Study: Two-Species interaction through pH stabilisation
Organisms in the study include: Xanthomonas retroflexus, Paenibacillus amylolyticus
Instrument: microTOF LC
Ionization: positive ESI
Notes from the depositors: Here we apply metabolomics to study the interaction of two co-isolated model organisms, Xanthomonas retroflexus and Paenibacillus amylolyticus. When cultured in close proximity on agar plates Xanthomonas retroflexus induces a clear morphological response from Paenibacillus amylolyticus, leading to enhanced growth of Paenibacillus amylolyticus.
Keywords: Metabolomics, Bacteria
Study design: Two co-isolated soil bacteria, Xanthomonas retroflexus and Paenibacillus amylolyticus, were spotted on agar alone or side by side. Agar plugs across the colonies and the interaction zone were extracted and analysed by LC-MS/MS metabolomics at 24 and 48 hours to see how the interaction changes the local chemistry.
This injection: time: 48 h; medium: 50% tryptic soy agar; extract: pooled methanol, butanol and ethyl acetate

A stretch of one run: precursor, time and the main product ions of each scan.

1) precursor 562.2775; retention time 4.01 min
[
120.0807 / 27
129.1023 / 18
136.0794 / 9
166.0854 / 7
169.1310 / 17
181.1029 / 6
197.1288 / 14
209.0930 / 11
217.1333 / 19
226.1542 / 28
227.1537 / 10
244.1323 / 8
245.1289 / 16
261.1219 / 7
263.1414 / 100
264.1447 / 19
274.1574 / 9
279.1711 / 8
292.1678 / 10
303.1767 / 10
303.6771 / 6
317.1748 / 6
320.1588 / 10
326.1724 / 16
327.1692 / 7
352.7134 / 6
355.2111 / 10
360.1944 / 8
373.2262 / 16
389.2202 / 15
390.2232 / 6
466.2386 / 6
489.2336 / 7
518.2715 / 8
536.2844 / 21
537.2866 / 10
]

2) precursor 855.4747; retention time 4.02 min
[
126.0555 / 1
169.1334 / 3
171.1163 / 2
195.1134 / 2
197.1285 / 8
199.1107 / 6
263.1414 / 22
264.1437 / 3
280.1678 / 3
296.1983 / 8
297.2014 / 2
298.1778 / 23
299.1807 / 3
300.1902 / 1
341.1846 / 1
360.1929 / 100
361.1959 / 18
362.1966 / 3
367.2713 / 1
369.2520 / 7
370.2511 / 2
379.2334 / 2
395.2604 / 5
397.2450 / 34
398.2453 / 9
459.2586 / 4
460.2627 / 1
468.3205 / 7
469.3205 / 2
478.3000 / 5
479.3035 / 1
496.3102 / 21
497.3145 / 6
498.3184 / 2
593.3627 / 2
]

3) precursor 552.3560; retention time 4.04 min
[
126.0558 / 2
183.1492 / 27
184.1518 / 4
211.1452 / 46
212.1478 / 6
229.1556 / 100
230.1588 / 13
244.1290 / 2
255.1697 / 1
278.2248 / 1
296.2320 / 1
306.2204 / 4
308.1963 / 1
324.2298 / 6
325.2308 / 1
342.2383 / 4
421.2816 / 2
439.2893 / 2
]

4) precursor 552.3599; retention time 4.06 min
[
126.0569 / 1
183.1499 / 27
184.1532 / 3
211.1458 / 54
212.1493 / 6
229.1569 / 100
230.1602 / 15
231.1633 / 1
244.1318 / 1
255.1691 / 1
306.2202 / 5
324.2299 / 8
325.2321 / 1
341.1815 / 1
342.2390 / 5
421.2818 / 2
439.2909 / 3
440.2972 / 1
]

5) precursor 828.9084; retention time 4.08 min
[
115.0869 / 6
120.0815 / 3
147.0764 / 4
181.0982 / 4
183.1495 / 4
198.1247 / 4
209.0945 / 8
226.1200 / 26
227.1163 / 4
244.1300 / 36
245.1347 / 7
278.1519 / 4
296.1604 / 5
306.1464 / 4
323.1743 / 9
341.1836 / 100
342.1869 / 18
343.1858 / 3
367.2349 / 4
377.2182 / 5
395.2287 / 10
406.2122 / 8
408.2584 / 4
434.2034 / 23
435.2061 / 8
436.2506 / 7
488.2489 / 3
526.2700 / 14
527.2751 / 3
531.2552 / 9
532.2607 / 3
616.3450 / 3
644.3419 / 3
645.3444 / 6
673.3394 / 11
674.3438 / 5
]

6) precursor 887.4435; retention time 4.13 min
[
120.0805 / 10
136.0767 / 8
155.0820 / 19
183.1506 / 16
184.1518 / 5
211.1451 / 17
217.1337 / 11
233.1295 / 18
240.1731 / 12
245.1304 / 11
252.1368 / 21
261.1254 / 28
263.1399 / 15
268.1671 / 11
326.2074 / 8
337.2254 / 71
338.2238 / 13
365.2191 / 100
366.2209 / 22
383.2294 / 7
390.1843 / 6
399.2014 / 5
408.1913 / 11
480.2815 / 100
481.2830 / 27
482.2843 / 5
484.2922 / 6
505.2415 / 10
512.2843 / 10
528.2794 / 5
562.2675 / 6
627.3489 / 14
628.3546 / 5
744.4138 / 8
772.4046 / 13
773.4080 / 5
]

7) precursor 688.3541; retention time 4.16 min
[
116.0698 / 12
120.0791 / 6
127.0871 / 7
155.0820 / 9
169.1339 / 98
170.1391 / 9
197.1271 / 24
198.1298 / 5
217.1337 / 7
229.1521 / 6
241.0878 / 9
245.1277 / 8
254.1526 / 5
255.1053 / 7
263.1398 / 7
268.1608 / 4
292.1302 / 6
302.1537 / 10
310.2150 / 5
336.1983 / 4
338.1344 / 100
339.1370 / 14
367.2338 / 5
385.2225 / 4
391.1988 / 4
393.2231 / 7
409.2102 / 60
410.2259 / 10
437.2032 / 49
438.2100 / 10
467.2630 / 5
523.3283 / 6
550.2896 / 4
556.2882 / 5
568.3397 / 7
573.3167 / 12
]

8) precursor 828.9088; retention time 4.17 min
[
115.0867 / 6
147.0765 / 4
181.0963 / 4
183.1485 / 4
195.1112 / 4
198.1266 / 5
209.0932 / 11
226.1196 / 25
227.1169 / 4
244.1306 / 39
245.1333 / 6
263.1396 / 3
278.1516 / 5
296.1614 / 7
306.1481 / 4
323.1753 / 10
324.1651 / 3
341.1828 / 100
342.1860 / 19
367.2338 / 5
377.2166 / 4
395.2270 / 13
406.2111 / 9
408.2593 / 4
434.2036 / 23
435.2077 / 6
436.2524 / 8
488.2500 / 4
498.2698 / 3
526.2707 / 15
531.2567 / 7
616.3488 / 3
644.3437 / 4
645.3434 / 6
673.3411 / 10
674.3432 / 5
]

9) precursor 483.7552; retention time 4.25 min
[
120.0808 / 5
140.0702 / 13
169.1345 / 55
170.1348 / 5
171.1488 / 7
184.1402 / 6
185.0929 / 8
197.1292 / 71
198.1317 / 6
199.1424 / 7
213.0939 / 4
263.1407 / 100
264.1423 / 20
266.1115 / 6
268.2055 / 4
282.1436 / 4
292.1310 / 22
294.1838 / 13
296.1989 / 78
297.2027 / 15
310.1408 / 29
311.1455 / 5
337.1848 / 5
360.1946 / 42
361.1935 / 9
363.2043 / 4
365.2565 / 6
367.2687 / 10
381.2134 / 24
382.2148 / 5
393.2510 / 14
394.2517 / 6
395.2639 / 37
396.2683 / 8
409.2082 / 26
410.2104 / 7
]

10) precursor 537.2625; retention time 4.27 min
[
120.0819 / 16
121.0843 / 7
129.1030 / 28
136.0748 / 20
169.1336 / 14
181.1249 / 6
195.1128 / 15
197.1290 / 15
203.1541 / 5
209.0922 / 7
213.1266 / 6
215.1238 / 6
217.1348 / 30
226.1569 / 42
227.1508 / 7
233.1196 / 5
240.1374 / 23
241.1267 / 10
245.1300 / 24
246.1297 / 6
258.1423 / 9
263.1399 / 100
264.1463 / 14
280.2024 / 6
320.1596 / 5
326.1694 / 11
355.1954 / 7
360.1965 / 8
361.2133 / 6
371.1866 / 15
373.2194 / 6
376.1693 / 7
389.2030 / 13
390.2009 / 7
417.2113 / 6
486.2509 / 7
]

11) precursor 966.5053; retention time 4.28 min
[
169.1341 / 4
195.1131 / 1
197.1281 / 2
263.1409 / 21
264.1436 / 3
268.2031 / 1
292.1312 / 1
296.1988 / 2
310.1414 / 4
360.1945 / 100
361.1961 / 18
362.1973 / 2
381.2133 / 7
382.2159 / 2
409.2087 / 17
410.2130 / 3
459.2601 / 2
480.2820 / 5
481.2845 / 1
508.2785 / 18
509.2812 / 5
607.3457 / 3
608.3475 / 1
]

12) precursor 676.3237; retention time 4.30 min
[
120.0817 / 7
129.0999 / 5
166.0840 / 6
169.1331 / 6
181.0985 / 7
189.0872 / 3
197.1315 / 8
201.1070 / 7
209.0898 / 7
217.1371 / 13
218.1310 / 5
226.1564 / 24
229.1045 / 5
245.1287 / 9
254.1473 / 3
261.1289 / 4
263.1407 / 100
264.1414 / 14
284.1723 / 3
298.1787 / 3
320.1619 / 3
326.1745 / 9
327.1834 / 3
358.1569 / 4
360.1891 / 4
371.2087 / 4
376.1692 / 14
389.2144 / 11
392.1809 / 3
443.2607 / 3
470.2702 / 3
489.2390 / 3
536.2817 / 4
585.3428 / 4
588.3023 / 3
601.3196 / 3
]

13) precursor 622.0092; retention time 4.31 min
[
247.9356 / 8
263.1398 / 12
269.9372 / 11
274.9322 / 12
289.9457 / 9
290.9310 / 8
291.9386 / 5
309.9536 / 6
311.9589 / 6
331.9561 / 16
333.9592 / 5
349.9636 / 11
351.9655 / 15
352.9496 / 5
353.9506 / 6
373.9658 / 7
393.9739 / 34
395.9674 / 7
411.9886 / 6
413.9785 / 14
415.9717 / 17
455.9886 / 22
457.9828 / 5
475.9963 / 25
477.9883 / 41
540.0068 / 100
541.0084 / 11
558.0178 / 26
]

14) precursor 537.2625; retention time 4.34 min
[
115.0874 / 6
120.0809 / 17
129.1029 / 27
136.0758 / 13
166.0871 / 6
169.1337 / 19
195.1113 / 13
197.1287 / 15
201.1130 / 5
209.0934 / 5
213.1249 / 10
217.1339 / 31
226.1570 / 47
240.1367 / 21
241.1219 / 6
245.1301 / 24
246.1320 / 7
258.1463 / 11
261.1154 / 7
263.1414 / 100
264.1436 / 16
274.1597 / 5
306.2217 / 9
320.1636 / 6
326.1721 / 15
342.1767 / 5
355.1996 / 10
358.1519 / 5
360.1928 / 5
371.1813 / 12
372.1768 / 5
376.1700 / 11
389.1943 / 19
405.2098 / 5
486.2437 / 7
502.2608 / 6
]

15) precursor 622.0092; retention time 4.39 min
[
125.9934 / 9
169.1324 / 11
245.9420 / 8
247.9344 / 13
267.9464 / 10
269.9352 / 19
287.9512 / 14
288.9290 / 7
289.9434 / 22
290.9285 / 9
291.9327 / 9
302.1497 / 7
309.9498 / 10
311.9472 / 10
331.9548 / 22
349.9643 / 7
351.9650 / 16
373.9630 / 7
393.9691 / 38
409.2135 / 7
413.9781 / 21
415.9738 / 13
455.9884 / 20
457.9854 / 8
475.9939 / 38
477.9877 / 42
540.0050 / 100
541.0095 / 12
558.0186 / 49
]

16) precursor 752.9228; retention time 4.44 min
[
126.0564 / 3
167.1166 / 1
169.1330 / 2
183.1484 / 3
189.0850 / 1
195.1137 / 4
197.1293 / 3
211.1460 / 6
230.1130 / 1
263.1405 / 66
264.1435 / 12
296.1939 / 2
308.1963 / 6
309.1982 / 1
312.1926 / 1
360.1931 / 100
361.1962 / 20
362.1992 / 3
391.2305 / 2
395.2658 / 1
409.2471 / 4
410.2441 / 1
421.2808 / 2
424.7441 / 1
459.2536 / 1
474.2780 / 1
522.3323 / 1
537.3017 / 3
538.3096 / 1
620.3458 / 1
638.3501 / 4
639.3574 / 1
650.3848 / 2
]

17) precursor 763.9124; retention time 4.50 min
[
126.0569 / 2
169.1326 / 2
183.1509 / 9
184.1519 / 2
195.1158 / 3
197.1300 / 3
211.1469 / 16
212.1479 / 3
213.1233 / 2
263.1408 / 53
264.1434 / 9
308.1969 / 5
312.1891 / 2
360.1927 / 100
361.1956 / 24
362.1973 / 3
382.1749 / 4
409.2375 / 2
421.2813 / 2
527.7996 / 2
537.2990 / 3
707.4001 / 15
707.9020 / 10
708.3976 / 6
708.8981 / 3
]

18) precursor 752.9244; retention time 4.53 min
[
126.0574 / 2
169.1335 / 2
183.1472 / 3
195.1138 / 3
197.1271 / 2
211.1451 / 4
263.1405 / 55
264.1436 / 9
265.1498 / 1
296.1973 / 2
308.1967 / 5
309.1964 / 1
360.1927 / 100
361.1947 / 20
362.1981 / 3
391.2331 / 1
409.2452 / 3
415.7408 / 1
421.2772 / 2
424.7482 / 1
459.2596 / 2
496.3133 / 1
537.3011 / 3
610.3650 / 1
620.3393 / 1
638.3525 / 4
639.3594 / 1
650.3876 / 2
733.4193 / 1
]

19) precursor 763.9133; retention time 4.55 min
[
98.0585 / 2
126.0550 / 3
167.1167 / 2
183.1505 / 11
195.1134 / 5
211.1456 / 11
212.1469 / 3
263.1407 / 41
264.1426 / 6
296.1953 / 2
308.1937 / 6
360.1923 / 100
361.1959 / 19
362.1981 / 3
382.1810 / 4
383.1788 / 2
409.2430 / 3
421.2788 / 3
459.2661 / 2
478.2715 / 3
527.8000 / 3
534.8080 / 2
638.3549 / 2
658.8673 / 3
707.4014 / 17
707.8941 / 13
708.3975 / 7
]

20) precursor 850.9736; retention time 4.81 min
[
169.1342 / 49
170.1361 / 5
183.1496 / 18
197.1297 / 14
211.1453 / 31
231.1723 / 45
232.1744 / 5
310.2110 / 10
324.2292 / 15
338.1352 / 52
339.1368 / 9
367.2346 / 6
404.7282 / 5
409.2090 / 57
410.2165 / 11
437.2044 / 100
438.2067 / 21
441.3069 / 29
442.3077 / 6
461.2713 / 8
496.8072 / 5
510.8032 / 7
517.8126 / 6
522.2923 / 5
550.2871 / 22
551.2912 / 8
559.3303 / 5
607.3102 / 11
615.8763 / 9
616.3763 / 5
616.8528 / 6
617.3513 / 5
630.8427 / 7
631.3430 / 6
683.4042 / 6
711.3952 / 7
]

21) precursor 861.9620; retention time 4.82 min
[
169.1342 / 84
170.1371 / 10
183.1497 / 34
197.1298 / 25
211.1463 / 31
231.1716 / 64
232.1711 / 10
241.0838 / 10
310.2092 / 12
324.2306 / 20
338.1353 / 80
339.1405 / 9
367.2347 / 9
409.2075 / 58
410.2149 / 20
437.2035 / 100
438.2073 / 26
441.3082 / 26
463.2881 / 10
500.2851 / 23
510.8019 / 9
550.2903 / 24
580.3138 / 9
607.3095 / 10
649.8144 / 25
650.3141 / 17
650.8221 / 10
651.8714 / 10
740.8851 / 15
741.3959 / 13
741.9391 / 13
742.4512 / 16
754.8902 / 19
755.3874 / 15
812.4574 / 18
812.9572 / 15
]

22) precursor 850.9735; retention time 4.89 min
[
169.1340 / 43
170.1359 / 5
183.1503 / 21
197.1286 / 10
211.1452 / 27
231.1720 / 47
232.1749 / 5
310.2105 / 9
324.2297 / 12
338.1350 / 57
339.1380 / 8
367.2348 / 9
409.2088 / 56
410.2180 / 12
437.2034 / 100
438.2072 / 23
439.2001 / 6
441.3073 / 28
442.3077 / 7
461.2699 / 9
461.7766 / 8
496.8073 / 5
510.8043 / 9
511.3062 / 5
517.8154 / 6
518.3160 / 6
550.2862 / 29
551.2913 / 9
559.3329 / 6
607.3107 / 10
615.8748 / 7
616.8558 / 5
630.8403 / 5
631.3422 / 7
683.4025 / 5
711.3943 / 6
]

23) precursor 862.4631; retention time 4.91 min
[
169.1351 / 54
183.1482 / 21
197.1269 / 13
211.1464 / 21
212.1450 / 14
231.1709 / 57
324.2323 / 18
338.1367 / 54
339.1331 / 16
409.2092 / 46
410.2179 / 14
437.2036 / 100
438.2111 / 25
441.2976 / 19
550.2822 / 28
551.2868 / 20
607.3106 / 15
616.8474 / 13
741.9410 / 16
742.4554 / 13
754.8798 / 12
813.4534 / 12
]

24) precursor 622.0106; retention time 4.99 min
[
189.0872 / 13
245.9377 / 8
248.9720 / 6
267.9413 / 7
269.9393 / 10
274.9348 / 8
287.9496 / 11
288.9313 / 9
289.9438 / 9
291.9342 / 6
309.9572 / 7
311.9486 / 6
329.9607 / 9
331.9561 / 16
333.9536 / 7
349.9656 / 7
351.9658 / 14
353.9524 / 10
391.9802 / 9
393.9718 / 31
395.9656 / 8
413.9740 / 31
415.9695 / 17
416.9654 / 6
455.9879 / 20
457.9748 / 6
475.9967 / 25
477.9848 / 42
478.9761 / 6
540.0053 / 100
541.0039 / 16
558.0186 / 29
559.0155 / 6
]

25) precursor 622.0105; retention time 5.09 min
[
125.9922 / 5
186.9688 / 6
245.9359 / 6
246.9219 / 9
247.9330 / 7
267.9383 / 10
269.9349 / 10
274.9372 / 5
287.9501 / 7
289.9445 / 13
290.9303 / 9
291.9369 / 9
329.9606 / 7
331.9559 / 11
333.9488 / 6
351.9683 / 10
353.9589 / 6
373.9622 / 10
393.9700 / 28
395.9655 / 6
413.9763 / 18
415.9707 / 15
416.9617 / 5
455.9860 / 21
457.9822 / 5
475.9923 / 30
477.9876 / 44
540.0056 / 100
541.0138 / 11
558.0159 / 29
]

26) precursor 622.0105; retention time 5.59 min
[
125.9908 / 10
245.9372 / 6
269.9407 / 13
274.9396 / 8
287.9520 / 6
288.9404 / 7
289.9439 / 14
290.9357 / 7
291.9420 / 9
292.9290 / 6
329.9581 / 13
331.9526 / 20
349.9633 / 12
351.9609 / 15
352.9482 / 6
393.9702 / 32
395.9642 / 6
413.9760 / 24
414.9577 / 6
415.9698 / 19
455.9893 / 25
457.9798 / 8
475.9937 / 29
477.9874 / 40
478.9897 / 6
540.0081 / 100
541.0044 / 9
558.0151 / 47
559.0211 / 6
]

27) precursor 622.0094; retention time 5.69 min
[
125.9917 / 8
204.9731 / 8
245.9376 / 6
267.9419 / 6
269.9400 / 12
274.9377 / 8
287.9496 / 11
289.9457 / 18
290.9277 / 14
309.9570 / 14
311.9527 / 8
329.9566 / 7
331.9556 / 15
333.9500 / 11
351.9648 / 11
352.9421 / 8
353.9593 / 9
371.9716 / 9
373.9646 / 6
391.9733 / 11
393.9717 / 41
395.9652 / 9
413.9755 / 29
415.9657 / 12
455.9875 / 23
457.9802 / 8
475.9956 / 26
477.9908 / 41
478.9879 / 9
540.0052 / 100
540.9999 / 22
558.0172 / 36
559.0239 / 8
]

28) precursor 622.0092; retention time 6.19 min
[
247.9356 / 9
269.9391 / 9
274.9330 / 8
287.9532 / 8
288.9309 / 9
289.9445 / 10
311.9429 / 7
329.9583 / 8
331.9586 / 21
351.9622 / 12
393.9700 / 16
413.9734 / 15
415.9734 / 14
455.9899 / 17
457.9831 / 9
475.9952 / 26
477.9876 / 40
540.0054 / 100
541.0081 / 12
558.0156 / 36
]

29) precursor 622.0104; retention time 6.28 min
[
267.9420 / 7
269.9387 / 11
287.9439 / 11
289.9510 / 12
290.9287 / 8
291.9361 / 7
309.9478 / 7
329.9529 / 8
331.9529 / 22
349.9626 / 7
351.9602 / 10
393.9702 / 23
413.9752 / 20
415.9712 / 21
455.9867 / 16
475.9926 / 26
477.9880 / 34
478.9840 / 12
496.0009 / 8
540.0054 / 100
541.0108 / 16
558.0142 / 38
]

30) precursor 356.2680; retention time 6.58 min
[
96.0808 / 6
98.0603 / 5
124.0789 / 4
142.0874 / 38
143.0907 / 5
310.2753 / 100
311.2783 / 31
]

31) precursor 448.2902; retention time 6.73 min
[
107.0478 / 7
135.0683 / 8
216.1040 / 10
234.1130 / 37
235.1172 / 4
262.1089 / 7
402.2995 / 100
403.3054 / 21
404.3058 / 4
]

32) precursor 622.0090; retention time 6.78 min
[
125.9946 / 7
206.9669 / 8
267.9475 / 6
269.9376 / 8
287.9443 / 8
289.9487 / 15
291.9382 / 12
309.9530 / 10
311.9504 / 11
329.9704 / 7
331.9590 / 23
349.9619 / 7
351.9608 / 16
353.9536 / 12
393.9736 / 25
413.9753 / 23
415.9741 / 17
455.9882 / 21
457.9833 / 7
475.9952 / 27
477.9871 / 39
540.0076 / 100
541.0131 / 16
558.0136 / 45
559.0146 / 7
]

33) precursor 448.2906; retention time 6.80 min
[
107.0510 / 8
135.0687 / 12
188.1066 / 6
216.1058 / 10
234.1138 / 47
235.1169 / 7
262.1070 / 11
402.3017 / 100
403.3012 / 28
]

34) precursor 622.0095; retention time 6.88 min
[
186.9633 / 8
247.9333 / 7
267.9409 / 8
269.9400 / 7
274.9367 / 11
287.9506 / 9
289.9410 / 11
290.9337 / 11
291.9371 / 9
331.9514 / 22
333.9538 / 10
349.9603 / 7
351.9597 / 12
353.9550 / 8
373.9655 / 7
393.9699 / 30
413.9761 / 17
415.9732 / 14
455.9869 / 21
475.9943 / 19
477.9893 / 39
540.0086 / 100
541.0098 / 15
558.0139 / 32
]

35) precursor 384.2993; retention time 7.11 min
[
98.0583 / 3
105.0695 / 7
124.1119 / 16
125.1150 / 2
133.0648 / 36
134.0683 / 4
152.1050 / 17
170.1175 / 25
171.1219 / 4
198.1140 / 14
199.1155 / 3
216.1273 / 4
223.0772 / 6
284.2643 / 3
338.3056 / 100
339.3077 / 31
340.3109 / 3
]

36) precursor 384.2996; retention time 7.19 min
[
124.1129 / 10
133.0666 / 4
152.1068 / 14
170.1168 / 33
171.1206 / 3
198.1131 / 19
216.1256 / 6
284.2596 / 5
338.3065 / 100
339.3105 / 24
340.3157 / 5
]

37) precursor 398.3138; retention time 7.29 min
[
98.0589 / 5
114.0552 / 3
128.0715 / 4
138.1292 / 7
144.0647 / 5
166.1251 / 5
184.1333 / 43
185.1376 / 4
212.1293 / 7
230.1404 / 6
352.3221 / 100
353.3228 / 22
354.3286 / 3
]

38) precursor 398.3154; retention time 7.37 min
[
98.0588 / 4
99.0459 / 1
110.0603 / 2
128.0719 / 4
138.1284 / 11
139.1295 / 2
144.0660 / 2
156.0646 / 5
166.1232 / 5
170.0788 / 1
184.1343 / 28
185.1393 / 3
212.1286 / 6
230.1411 / 4
284.2602 / 4
352.3223 / 100
353.3249 / 21
354.3308 / 3
]

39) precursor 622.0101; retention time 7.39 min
[
125.9897 / 10
246.9209 / 8
269.9348 / 16
287.9528 / 7
289.9459 / 10
290.9315 / 7
311.9518 / 9
331.9547 / 16
351.9661 / 11
353.9514 / 7
393.9699 / 30
395.9680 / 9
413.9807 / 19
415.9690 / 15
455.9888 / 24
475.9962 / 26
477.9863 / 43
478.9916 / 7
540.0048 / 100
541.0102 / 13
558.0151 / 23
]

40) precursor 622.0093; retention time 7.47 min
[
269.9427 / 15
287.9532 / 12
289.9436 / 20
290.9240 / 13
291.9392 / 12
311.9500 / 11
329.9652 / 11
331.9569 / 20
333.9514 / 12
352.9542 / 10
393.9744 / 42
413.9775 / 37
415.9680 / 22
455.9836 / 40
475.9892 / 21
477.9850 / 59
540.0093 / 100
541.0073 / 22
558.0179 / 45
]
